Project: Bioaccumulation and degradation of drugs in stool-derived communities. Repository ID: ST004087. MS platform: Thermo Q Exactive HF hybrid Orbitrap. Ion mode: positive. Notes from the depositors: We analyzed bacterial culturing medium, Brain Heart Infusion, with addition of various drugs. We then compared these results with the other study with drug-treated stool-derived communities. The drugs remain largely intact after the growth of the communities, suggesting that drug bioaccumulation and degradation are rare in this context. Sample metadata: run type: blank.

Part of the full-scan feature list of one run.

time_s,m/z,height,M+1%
59,114.128,5.5e4,-
59,395.796,9.5e4,-
59,125.084,8.9e4,-
59,196.155,7.1e4,-
60,359.910,1.8e5,-
60,254.140,8.8e4,-
60,208.191,6.5e4,-
60,287.980,5.9e4,-
60,140.071,5.3e4,-
60,226.180,6.2e4,-
61,255.006,2.0e5,-
61,132.096,1.0e5,-
61,271.001,6.6e4,-
61,420.319,6.5e4,-
61,251.128,5.7e4,-
61,112.112,5.2e4,-
61,99.014,1.7e5,-
61,183.985,1.3e5,-
61,314.850,1.2e5,-
61,263.058,8.2e4,-
61,319.889,5.5e4,-
61,182.998,9.2e4,-
61,188.128,7.8e4,-
61,408.369,4.9e4,-
62,318.908,8.1e4,-
62,304.917,8.1e4,-
62,138.103,7.7e4,-
62,158.972,7.4e4,-
62,219.157,6.6e4,-
62,153.091,5.7e4,-
62,232.027,1.0e5,-
62,194.118,1.0e5,-
62,190.967,6.9e4,-
62,264.873,6.2e4,-
62,182.962,5.7e4,-
62,126.092,4.2e4,-
63,214.034,8.6e4,-
63,366.798,8.4e4,-
63,215.980,8.0e4,-
63,357.877,6.8e4,-
63,300.202,5.6e4,-
63,183.032,1.2e5,-
63,222.016,6.7e4,-
63,83.086,5.9e4,-
63,178.123,4.8e4,-
63,210.170,4.4e4,-
63,452.395,4.2e4,-
63,202.975,1.2e5,-
63,141.102,8.1e4,-
63,235.154,7.4e4,-
63,168.920,7.1e4,-
63,205.086,6.7e4,-
63,330.264,5.9e4,-
63,433.242,4.2e4,-
64,214.102,1.7e5,-
64,582.593,9.5e4,-
64,82.066,7.0e4,-
64,98.962,6.8e4,-
64,184.133,6.3e4,-
64,145.979,6.0e4,-
64,127.050,5.1e4,-
64,167.118,3.9e4,-
64,372.978,1.1e5,-
64,224.989,8.3e4,-
64,117.066,7.8e4,-
65,201.976,8.1e4,-
65,101.108,7.2e4,-
65,201.999,6.1e4,-
65,183.985,2.1e5,-
65,394.353,8.8e4,-
65,137.071,7.1e4,-
65,345.848,6.5e4,-
66,537.536,3.8e5,-
66,142.961,2.2e5,-
66,170.118,1.9e5,-
66,125.084,8.9e4,-
66,295.871,8.1e4,-
66,358.962,7.7e4,-
66,133.032,6.5e4,-
66,168.138,6.1e4,-
66,128.107,4.9e5,-
66,565.567,3.6e5,42
66,189.142,3.0e5,-
66,199.181,2.1e5,-
66,320.885,1.9e5,-
66,196.159,1.7e5,-
66,664.457,9.5e4,-
66,395.796,7.6e4,-
66,103.055,6.8e4,-
66,90.507,6.7e4,-
66,214.071,6.4e4,-
66,424.363,6.2e4,-
66,332.860,6.0e4,-
66,140.991,5.7e4,-
66,254.140,5.5e4,-
66,117.074,8.9e4,-
66,183.001,7.6e4,-
66,132.066,6.7e4,-
67,182.977,2.0e5,-
67,77.039,1.2e5,-
67,99.014,1.1e5,-
67,171.099,1.0e5,-
67,141.091,6.7e4,-
67,141.066,6.0e4,-
67,143.126,5.5e4,-
67,183.681,5.3e4,-
67,207.159,4.8e4,-
67,134.118,4.3e4,-
67,216.095,1.2e5,-
67,150.128,8.5e4,-
67,190.123,6.8e4,-
67,152.107,6.5e4,-
67,198.133,5.8e4,-
68,139.073,1.2e5,-
68,304.892,9.8e4,-
68,228.232,8.7e4,-
68,316.892,8.0e4,-
68,156.102,5.5e4,-
68,208.155,1.3e5,-
68,437.796,1.1e5,-
68,132.108,9.4e4,-
68,198.149,9.0e4,-
68,120.026,8.3e4,-
68,357.877,7.8e4,-
68,306.902,5.8e4,-
68,143.962,5.0e4,-
68,77.039,1.1e5,-
68,282.279,8.8e4,-
68,449.815,7.5e4,-
68,190.967,7.0e4,-
68,271.167,6.3e4,-
68,282.911,6.3e4,-
68,251.128,6.0e4,-
68,173.960,4.9e4,-
69,142.962,2.3e5,-
69,182.978,1.8e5,-
69,214.107,8.4e4,-
69,380.338,7.5e4,-
69,406.329,7.2e4,-
69,134.060,7.1e4,-
69,98.985,5.8e4,-
69,153.011,4.6e4,-
69,198.177,1.8e5,-
69,172.153,9.8e4,-
69,184.989,9.8e4,-
69,267.172,8.1e4,-
69,117.103,6.4e4,-
69,364.342,6.3e4,-
69,98.962,5.8e4,-
69,337.121,4.6e4,-
70,124.076,8.6e4,-
70,272.150,5.7e4,-
70,133.099,5.7e4,-
70,267.952,5.6e4,-
70,226.180,5.5e4,-
70,128.144,4.0e4,-
70,273.053,8.6e4,-
70,200.192,7.9e4,-
70,322.883,5.6e4,-
70,300.898,5.3e4,-
70,310.222,5.2e4,-
70,164.143,5.0e4,-
70,167.107,5.0e4,-
70,280.163,4.8e4,-
71,182.942,1.2e5,-
71,291.885,8.5e4,-
71,196.184,7.2e4,-
71,203.139,6.8e4,-
71,222.017,5.8e4,-
71,358.202,5.6e4,-
71,99.081,5.5e4,-
71,196.017,8.0e4,-
71,189.148,5.1e4,-
71,486.846,4.9e4,-
71,345.895,1.5e5,-
71,240.991,1.1e5,-
71,214.149,8.1e4,-
71,153.102,7.1e4,-
71,263.058,6.1e4,-
71,143.981,5.2e4,-
72,140.043,1.1e5,-
72,140.107,9.6e4,-
72,196.121,8.1e4,-
72,393.220,7.0e4,-
72,167.082,5.9e4,-
72,173.129,4.7e4,-
72,77.039,1.1e5,-
72,371.316,8.5e4,-
72,358.963,7.5e4,-
72,158.972,7.4e4,-
72,155.986,5.4e4,-
73,185.115,1.0e5,-
73,174.957,6.0e4,-
73,149.117,5.0e4,-
73,143.126,4.5e4,-
73,134.106,6.0e4,-
73,243.018,5.7e4,-
73,159.149,4.7e4,-
74,196.219,9.8e4,-
74,242.022,8.4e4,-
